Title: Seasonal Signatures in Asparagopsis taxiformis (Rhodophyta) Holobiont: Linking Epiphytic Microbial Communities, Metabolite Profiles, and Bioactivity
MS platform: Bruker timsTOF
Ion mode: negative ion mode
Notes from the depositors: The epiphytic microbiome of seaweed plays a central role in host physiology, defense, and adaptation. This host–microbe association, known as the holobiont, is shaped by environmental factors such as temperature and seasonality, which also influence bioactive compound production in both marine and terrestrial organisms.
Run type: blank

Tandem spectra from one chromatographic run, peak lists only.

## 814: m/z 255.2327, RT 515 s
255.2315[1000]

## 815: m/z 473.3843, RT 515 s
219.0888[184] | 387.2764[131] | 457.3542[119] | 473.3823[1000]

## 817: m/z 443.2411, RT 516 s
112.9864[1000] | 407.2597[602] | 425.1338[439]

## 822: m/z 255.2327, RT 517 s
255.2327[1000]

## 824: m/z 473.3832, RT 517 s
219.0879[104] | 430.2375[60] | 457.3534[99] | 473.3848[1000]

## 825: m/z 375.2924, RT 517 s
263.1260[1000]

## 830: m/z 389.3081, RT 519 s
329.2855[1000]

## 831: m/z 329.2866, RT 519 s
221.1548[5] | 222.8296[5] | 295.2527[7] | 311.2781[58] | 312.2824[18] | 313.2563[63] | 314.2539[9] | 329.2880[1000]

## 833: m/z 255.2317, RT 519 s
255.2324[1000]

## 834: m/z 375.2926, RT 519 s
220.1461[1000]

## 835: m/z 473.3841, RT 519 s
220.0922[80] | 387.2731[90] | 407.2710[64] | 473.3849[1000]

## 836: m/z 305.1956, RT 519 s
145.0682[64] | 219.0870[1000] | 220.0900[84] | 289.1656[492] | 290.1550[75] | 290.1709[146] | 305.1961[168]

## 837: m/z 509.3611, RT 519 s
126.9049[1000] | 363.1819[815] | 423.1526[778]

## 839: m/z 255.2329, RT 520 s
172.0412[31] | 255.2328[1000]

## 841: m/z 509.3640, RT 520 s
126.9035[1000]

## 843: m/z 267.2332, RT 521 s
267.2329[1000]

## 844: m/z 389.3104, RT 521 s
329.2901[1000]

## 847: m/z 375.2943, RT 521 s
290.1677[1000]

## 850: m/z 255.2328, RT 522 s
188.2654[13] | 255.2328[1000]

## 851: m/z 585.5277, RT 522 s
255.2327[1000] | 256.2359[224]

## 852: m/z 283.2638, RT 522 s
283.2645[1000]

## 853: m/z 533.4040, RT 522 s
126.9056[359] | 457.3524[68] | 473.3854[1000] | 474.3868[639] | 475.3893[161]

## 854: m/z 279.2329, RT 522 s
279.2330[1000]

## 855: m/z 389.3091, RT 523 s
329.2889[1000] | 330.2888[540]

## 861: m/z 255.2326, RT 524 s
255.1998[13] | 255.2332[1000]

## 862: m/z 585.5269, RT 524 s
255.2328[1000] | 256.2353[158]

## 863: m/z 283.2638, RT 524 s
283.2647[1000]

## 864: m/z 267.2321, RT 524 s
207.1541[414] | 267.2303[1000]

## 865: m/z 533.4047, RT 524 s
126.9047[230] | 219.0846[62] | 469.2244[67] | 473.3839[1000] | 474.3835[445] | 475.3848[104]

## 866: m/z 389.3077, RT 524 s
329.2871[1000]

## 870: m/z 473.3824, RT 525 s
219.0855[104] | 387.2726[144] | 457.3545[88] | 458.3528[119] | 473.3854[1000]

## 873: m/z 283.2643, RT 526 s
283.2637[1000]

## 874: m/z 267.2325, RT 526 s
267.2315[1000]

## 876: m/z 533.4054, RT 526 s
126.9058[84] | 473.3836[1000] | 474.3636[64] | 474.3880[422] | 475.3838[50]

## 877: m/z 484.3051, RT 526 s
312.2880[1000] | 313.2928[475]

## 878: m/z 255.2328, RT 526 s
255.2328[1000]

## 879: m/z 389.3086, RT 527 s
110.9922[627] | 329.2747[731] | 329.2896[1000] | 331.2841[552]

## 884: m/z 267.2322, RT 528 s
220.6438[179] | 267.2312[1000]

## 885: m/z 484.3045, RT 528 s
312.2889[1000]

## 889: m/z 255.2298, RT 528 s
237.2212[25] | 255.2321[1000]

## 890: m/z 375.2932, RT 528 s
330.2849[1000]

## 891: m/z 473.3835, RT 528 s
219.0886[169] | 387.2756[114] | 457.3591[56] | 473.3837[1000]

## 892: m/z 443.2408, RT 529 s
112.9860[1000] | 177.0898[750] | 365.1652[532]

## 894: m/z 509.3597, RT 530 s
126.9055[1000] | 224.0272[1000] | 424.1457[600] | 433.2669[646] | 453.3095[569]

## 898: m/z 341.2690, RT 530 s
256.2341[1000]

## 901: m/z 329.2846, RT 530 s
283.2624[10] | 295.2482[6] | 311.2771[100] | 312.2794[21] | 313.2561[59] | 314.2484[6] | 314.2593[18] | 327.2725[6] | 329.2880[1000]

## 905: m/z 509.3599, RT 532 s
363.1781[1000]

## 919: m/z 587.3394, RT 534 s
112.9866[52] | 255.2326[1000] | 256.2365[165] | 533.3478[67]

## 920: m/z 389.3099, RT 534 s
329.2868[1000]

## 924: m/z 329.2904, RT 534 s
236.1036[7] | 290.8728[6] | 295.2490[10] | 311.2794[58] | 312.2796[12] | 313.2564[82] | 314.2578[9] | 329.2877[1000]

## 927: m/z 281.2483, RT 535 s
281.2475[1000]

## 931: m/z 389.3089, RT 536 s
275.6198[233] | 329.2888[1000] | 330.2860[459]

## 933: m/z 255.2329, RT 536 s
237.2232[6] | 255.2329[1000]

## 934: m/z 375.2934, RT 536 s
256.2347[1000]

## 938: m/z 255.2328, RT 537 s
237.2229[7] | 255.2328[1000]

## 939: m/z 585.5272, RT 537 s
255.2327[1000] | 256.2362[136]

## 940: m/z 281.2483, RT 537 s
281.2480[1000]

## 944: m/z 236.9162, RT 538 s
205.0330[1000]

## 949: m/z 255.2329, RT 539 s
237.2232[6] | 255.2324[1000]

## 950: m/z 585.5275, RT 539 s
255.2329[1000] | 256.2364[158]

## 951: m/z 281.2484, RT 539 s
281.2469[1000]

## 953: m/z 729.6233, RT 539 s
255.2328[1000] | 256.2371[158]

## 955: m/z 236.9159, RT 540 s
216.9098[1000]

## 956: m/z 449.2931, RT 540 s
363.1850[1000] | 364.1866[489] | 391.2525[170] | 405.2874[359] | 406.3017[206] | 412.2597[175] | 433.2607[928] | 434.2683[520] | 435.2701[188]

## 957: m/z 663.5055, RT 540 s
255.2328[1000] | 256.2342[187] | 407.2646[400] | 408.2666[102] | 617.4840[58]

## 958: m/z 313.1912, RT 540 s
255.2330[1000]

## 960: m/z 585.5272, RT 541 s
255.2328[1000] | 256.2363[166]

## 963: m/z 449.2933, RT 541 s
129.0514[162] | 356.8509[188] | 363.1848[1000] | 364.1876[530] | 365.1757[169] | 405.2816[147] | 433.2612[936] | 434.2380[147] | 434.2632[327]

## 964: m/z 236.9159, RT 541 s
149.9962[431] | 218.9063[1000]

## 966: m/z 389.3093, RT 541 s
329.2873[1000] | 330.2932[195]

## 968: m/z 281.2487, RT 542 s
281.2492[1000]

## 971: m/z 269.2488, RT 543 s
269.2498[1000]

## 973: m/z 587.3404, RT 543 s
255.2329[1000] | 256.2362[196]

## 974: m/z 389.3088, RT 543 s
329.2896[1000] | 330.2900[182]

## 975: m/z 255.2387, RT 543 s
167.9041[550] | 237.2245[1000]

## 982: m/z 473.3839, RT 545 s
219.0875[171] | 457.3452[120] | 458.3573[114] | 473.3853[1000]

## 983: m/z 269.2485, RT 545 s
269.2488[1000]

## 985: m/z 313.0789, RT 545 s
238.9872[93] | 255.2340[1000]

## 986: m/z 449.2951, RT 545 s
240.1343[99] | 363.1295[92] | 363.1840[1000] | 364.1864[399] | 365.1707[111] | 392.2510[88] | 433.2595[408] | 434.2635[375]

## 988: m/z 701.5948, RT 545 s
113.1442[54] | 126.9042[59] | 312.2907[111] | 616.4742[54] | 641.5718[1000] | 642.5727[447] | 643.5742[158]

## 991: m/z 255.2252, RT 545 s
182.8134[1000] | 237.2219[609]

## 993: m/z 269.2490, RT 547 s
269.2488[1000]

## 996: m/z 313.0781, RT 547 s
126.9063[480] | 211.2098[342] | 255.2339[1000] | 267.2276[309]

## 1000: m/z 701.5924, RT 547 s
126.9037[128] | 281.2482[53] | 313.2931[53] | 441.2869[57] | 641.5731[1000] | 642.5739[439] | 643.5776[189] | 648.2079[56]

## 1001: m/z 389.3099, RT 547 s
329.2693[409] | 329.2856[1000] | 330.2907[489]

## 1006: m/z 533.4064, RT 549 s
126.9053[86] | 473.3836[1000] | 474.3883[346] | 475.3804[63]

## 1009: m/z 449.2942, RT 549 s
363.1828[1000] | 363.2140[111] | 369.2778[106] | 433.2618[492] | 434.2628[147]

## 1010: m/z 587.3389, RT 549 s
255.2326[1000] | 256.2353[195] | 533.3511[69]

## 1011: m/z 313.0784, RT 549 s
126.9042[327] | 255.2327[1000] | 269.2410[327] | 269.2477[397]

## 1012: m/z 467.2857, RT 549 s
389.2544[646] | 390.2549[163] | 391.2546[46] | 407.2654[1000] | 408.2666[305] | 409.2656[114]

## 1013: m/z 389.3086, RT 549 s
329.2875[1000] | 330.2887[289] | 331.2613[164]

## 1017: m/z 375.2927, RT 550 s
281.2477[1000]

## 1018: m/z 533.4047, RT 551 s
126.9049[98] | 473.3854[1000] | 474.3879[417] | 475.3887[57]

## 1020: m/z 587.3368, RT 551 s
255.2328[1000] | 256.2368[273] | 533.3547[65]

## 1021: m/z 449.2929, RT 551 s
363.1843[1000] | 364.1840[323] | 365.1864[199] | 387.2268[76] | 433.2627[611] | 435.2591[102]

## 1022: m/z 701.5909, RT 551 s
312.2893[141] | 641.5719[1000] | 642.5746[532] | 643.5759[126]

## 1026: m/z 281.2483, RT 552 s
119.6786[11] | 281.2485[1000]

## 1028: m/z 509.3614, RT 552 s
126.9017[1000] | 363.1841[752]

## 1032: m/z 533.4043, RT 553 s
126.9039[88] | 473.3840[1000] | 474.3878[397] | 475.3853[92]

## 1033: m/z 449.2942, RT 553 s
180.0429[67] | 363.1831[1000] | 364.1878[203] | 365.1816[209] | 391.2385[77] | 433.2640[498] | 434.2659[322] | 435.2557[107]

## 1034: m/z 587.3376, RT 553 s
255.2328[1000] | 256.2379[247] | 533.3483[81] | 534.3521[48]

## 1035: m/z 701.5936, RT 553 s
313.2958[49] | 641.5721[1000] | 642.5724[626] | 643.5679[178]

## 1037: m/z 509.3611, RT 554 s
126.9046[518] | 255.2338[435] | 363.1825[694] | 433.2610[1000]

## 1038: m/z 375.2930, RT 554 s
281.2473[1000]

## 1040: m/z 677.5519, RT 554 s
126.9032[1000]

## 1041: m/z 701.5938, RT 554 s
312.2903[42] | 641.5739[1000] | 642.5480[67] | 642.5737[533] | 643.5717[175]

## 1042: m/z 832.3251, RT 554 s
312.2912[1000] | 422.2079[432] | 785.6650[333]

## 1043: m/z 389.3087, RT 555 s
329.2888[1000] | 330.2899[306]

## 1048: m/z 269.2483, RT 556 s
269.2486[1000] | 269.2823[18]

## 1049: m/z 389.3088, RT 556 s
329.2862[1000]

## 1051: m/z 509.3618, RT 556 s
126.9049[1000] | 363.1877[846] | 433.2637[885]

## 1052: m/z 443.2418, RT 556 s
112.9849[1000] | 365.1665[170] | 389.2523[183]

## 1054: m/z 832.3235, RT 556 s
280.2367[223] | 312.2895[1000] | 313.2849[219] | 313.2928[189] | 533.3492[262] | 785.6692[335] | 786.6796[374]

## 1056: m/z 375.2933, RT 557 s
299.0439[1000]

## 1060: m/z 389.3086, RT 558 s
329.2881[1000] | 330.2886[214]

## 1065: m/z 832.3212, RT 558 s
312.2754[353] | 312.2910[1000] | 785.6632[784] | 786.6711[496] | 787.6666[317]

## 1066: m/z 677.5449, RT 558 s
126.9070[236] | 269.2457[1000] | 407.2678[333]

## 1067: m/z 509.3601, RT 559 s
126.9052[902] | 363.1888[1000] | 433.2656[941]
